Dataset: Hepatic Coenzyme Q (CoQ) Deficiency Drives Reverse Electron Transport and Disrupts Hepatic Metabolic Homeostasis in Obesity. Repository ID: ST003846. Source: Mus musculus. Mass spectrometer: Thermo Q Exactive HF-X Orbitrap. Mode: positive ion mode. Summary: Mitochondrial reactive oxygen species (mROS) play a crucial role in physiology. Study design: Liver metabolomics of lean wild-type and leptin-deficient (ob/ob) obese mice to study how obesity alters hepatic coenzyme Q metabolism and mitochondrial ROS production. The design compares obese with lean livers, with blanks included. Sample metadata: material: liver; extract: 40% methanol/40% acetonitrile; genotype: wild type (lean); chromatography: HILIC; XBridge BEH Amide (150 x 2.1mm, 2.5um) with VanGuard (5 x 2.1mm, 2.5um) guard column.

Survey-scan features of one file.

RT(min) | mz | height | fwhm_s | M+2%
7.09 | 227.036 | 4.3e4 | 30 | -
7.09 | 314.160 | 2.9e4 | 15 | -
7.09 | 206.118 | 2.1e4 | 613 | -
7.12 | 210.899 | 1.5e5 | 34 | -
7.12 | 134.081 | 1.4e5 | 7 | -
7.12 | 204.940 | 8.5e4 | 11 | -
7.12 | 144.928 | 7.6e4 | 15 | -
7.12 | 116.071 | 5.1e4 | 10 | -
7.12 | 393.298 | 4.8e4 | 20 | -
7.12 | 231.171 | 4.8e4 | 8 | -
7.12 | 268.894 | 4.7e4 | 10 | -
7.12 | 302.974 | 3.6e4 | 10 | -
7.12 | 174.113 | 2.9e4 | 7 | -
7.12 | 179.995 | 2.8e4 | 15 | -
7.12 | 136.074 | 2.4e4 | 13 | -
7.12 | 170.081 | 2.4e4 | 7 | -
7.12 | 250.949 | 2.0e4 | 7 | -
7.12 | 164.092 | 1.8e4 | 7 | -
7.12 | 157.084 | 1.7e4 | 12 | -
7.12 | 184.920 | 1.6e4 | 10 | -
7.12 | 188.092 | 1.6e4 | 7 | -
7.14 | 234.918 | 1.9e5 | 15 | -
7.14 | 262.982 | 1.1e5 | 15 | -
7.14 | 276.940 | 1.1e5 | 33 | -
7.14 | 202.922 | 8.5e4 | 11 | -
7.14 | 274.910 | 5.2e4 | 10 | -
7.14 | 413.267 | 4.5e4 | 32 | -
7.14 | 274.111 | 4.4e4 | 10 | -
7.14 | 179.036 | 4.3e4 | 15 | -
7.14 | 286.943 | 3.3e4 | 11 | -
7.14 | 194.079 | 2.4e4 | 18 | -
7.14 | 318.900 | 2.3e4 | 10 | -
7.14 | 340.882 | 2.3e4 | 10 | -
7.14 | 226.988 | 1.9e4 | 11 | -
7.14 | 326.935 | 1.8e4 | 10 | -
7.16 | 174.082 | 1.1e5 | 30 | -
7.16 | 220.971 | 8.5e4 | 15 | -
7.16 | 244.932 | 6.4e4 | 14 | -
7.16 | 162.929 | 5.0e4 | 14 | -
7.16 | 335.126 | 4.6e4 | 19 | -
